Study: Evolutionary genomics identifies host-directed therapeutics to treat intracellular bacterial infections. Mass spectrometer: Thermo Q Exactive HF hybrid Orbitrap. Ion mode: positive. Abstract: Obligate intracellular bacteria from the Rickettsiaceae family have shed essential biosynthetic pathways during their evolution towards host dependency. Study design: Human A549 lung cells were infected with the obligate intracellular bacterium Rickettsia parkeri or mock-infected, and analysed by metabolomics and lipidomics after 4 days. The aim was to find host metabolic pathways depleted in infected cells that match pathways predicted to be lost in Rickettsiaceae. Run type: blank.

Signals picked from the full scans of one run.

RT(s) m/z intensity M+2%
314 530.2875 6.3e5 -
314 196.1551 1.2e5 -
314 302.1960 1.1e5 -
315 61.0398 1.3e6 -
315 135.1015 7.0e5 -
315 129.1022 1.0e5 -
315 182.9946 9.3e4 -
315 214.1164 8.4e4 -
315 136.0617 1.2e6 -
315 88.0757 7.9e5 -
315 508.3030 2.7e5 -
315 199.1693 1.1e5 -
315 197.1668 1.0e5 -
315 87.0553 8.1e4 -
315 132.0767 1.5e5 -
315 159.1572 7.6e4 -
316 114.0913 1.1e6 -
316 89.5067 1.4e5 -
316 371.3154 9.3e4 -
316 139.9983 8.9e4 -
316 95.9734 7.5e4 -
316 124.0757 1.1e5 -
317 196.1592 2.2e5 -
317 197.1671 1.1e5 -
317 556.3589 8.5e4 -
317 214.0295 1.9e5 -
317 619.2944 1.2e5 -
318 132.1018 1.0e6 -
318 528.3928 7.4e5 -
318 158.1539 6.2e5 -
318 72.0808 4.6e5 -
318 90.0549 3.0e5 -
318 287.2328 1.2e5 -
318 132.3475 1.1e5 -
318 85.0760 8.1e4 -
318 214.0799 6.3e5 -
318 629.3231 1.7e5 -
318 60.0809 3.1e5 -
318 176.1030 1.4e5 -
318 120.1019 8.5e4 -
